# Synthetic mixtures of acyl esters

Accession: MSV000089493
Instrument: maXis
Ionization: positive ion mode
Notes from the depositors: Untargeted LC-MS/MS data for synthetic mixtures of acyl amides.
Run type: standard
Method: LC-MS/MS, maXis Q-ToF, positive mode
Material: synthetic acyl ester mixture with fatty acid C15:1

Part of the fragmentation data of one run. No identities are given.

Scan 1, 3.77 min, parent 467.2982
peak 155.0676 / 13, peak 209.0789 / 4, peak 221.1168 / 4, peak 223.0629 / 3, peak 237.1095 / 3, peak 239.0849 / 3, peak 269.1361 / 79, peak 270.1396 / 7, peak 271.1403 / 3, peak 307.1841 / 3, peak 325.1946 / 7, peak 335.2208 / 16, peak 336.2241 / 5, peak 341.1666 / 4, peak 465.2116 / 4, peak 465.2424 / 3, peak 465.3172 / 8, peak 467.2988 / 100

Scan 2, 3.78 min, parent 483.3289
peak 149.1318 / 7, peak 153.1261 / 3, peak 181.0839 / 2, peak 205.1960 / 13, peak 209.0756 / 3, peak 223.2054 / 10, peak 224.2101 / 3, peak 237.1125 / 2, peak 279.1064 / 2, peak 481.2181 / 2, peak 483.3293 / 100

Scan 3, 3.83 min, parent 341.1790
peak 149.1292 / 7, peak 161.1312 / 5, peak 172.1196 / 4, peak 185.1385 / 4, peak 209.0799 / 4, peak 223.0635 / 5, peak 269.1052 / 6, peak 303.2331 / 4, peak 341.1777 / 100

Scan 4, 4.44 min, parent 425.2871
peak 151.1104 / 7, peak 169.1210 / 8, peak 177.1625 / 5, peak 187.1318 / 12, peak 237.1098 / 7, peak 245.2279 / 7, peak 423.2711 / 11, peak 425.2869 / 100

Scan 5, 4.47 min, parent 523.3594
peak 177.1610 / 3, peak 343.2220 / 5, peak 371.1923 / 3, peak 391.2824 / 20, peak 392.2809 / 4, peak 523.3596 / 100

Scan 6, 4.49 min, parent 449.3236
peak 165.0532 / 5, peak 223.0950 / 6, peak 329.1999 / 11, peak 449.3237 / 100

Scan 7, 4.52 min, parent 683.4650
peak 145.1013 / 7, peak 147.1178 / 2, peak 175.1467 / 3, peak 183.0627 / 3, peak 197.0821 / 2, peak 211.0961 / 2, peak 213.1660 / 6, peak 216.1864 / 3, peak 237.1134 / 3, peak 237.1838 / 5, peak 245.1556 / 5, peak 247.1687 / 8, peak 275.1983 / 2, peak 293.1798 / 2, peak 309.1614 / 4, peak 311.1161 / 5, peak 311.1550 / 3, peak 323.1485 / 4, peak 347.2607 / 3, peak 355.2626 / 100, peak 356.2664 / 29, peak 357.2772 / 15, peak 358.2775 / 5, peak 369.1546 / 3, peak 373.2730 / 4, peak 374.2814 / 4, peak 395.2789 / 4, peak 681.3480 / 4

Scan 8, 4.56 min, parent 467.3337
peak 177.0888 / 8, peak 179.0676 / 6, peak 205.0836 / 6, peak 209.0778 / 12, peak 211.1343 / 5, peak 223.0896 / 8, peak 237.1418 / 22, peak 239.0874 / 9, peak 251.1590 / 7, peak 293.2112 / 6, peak 407.2762 / 100, peak 408.2825 / 30, peak 465.2827 / 8, peak 465.3202 / 5, peak 467.3333 / 29

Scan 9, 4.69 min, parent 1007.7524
peak 355.2615 / 3, peak 377.2659 / 47, peak 378.2698 / 13, peak 413.2657 / 28, peak 414.2725 / 8, peak 431.2741 / 3, peak 653.4753 / 100, peak 654.4798 / 41, peak 655.4813 / 8

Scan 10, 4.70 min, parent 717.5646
peak 197.0798 / 4, peak 215.1814 / 3, peak 227.1409 / 6, peak 255.1161 / 3, peak 261.1855 / 3, peak 297.1282 / 3, peak 319.2429 / 6, peak 321.1720 / 3, peak 329.1667 / 5, peak 355.2641 / 59, peak 356.2634 / 10, peak 357.2736 / 3, peak 361.2919 / 10, peak 362.2713 / 8, peak 363.1776 / 7, peak 363.2881 / 100, peak 364.2888 / 14, peak 365.1513 / 6, peak 365.2987 / 3, peak 367.1760 / 4, peak 367.2846 / 8, peak 369.2785 / 9, peak 373.2759 / 4, peak 377.2665 / 18, peak 423.3174 / 3, peak 435.2491 / 3

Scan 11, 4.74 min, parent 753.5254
peak 159.0378 / 5, peak 285.1799 / 91, peak 286.1822 / 14, peak 397.1834 / 2, peak 399.2484 / 100, peak 400.2518 / 22, peak 404.3152 / 5, peak 409.2933 / 2

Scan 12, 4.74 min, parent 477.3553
peak 167.1448 / 4, peak 193.0821 / 5, peak 195.1031 / 5, peak 203.1795 / 7, peak 265.1811 / 5, peak 321.2403 / 65, peak 322.2433 / 7, peak 421.2891 / 8, peak 477.3555 / 100
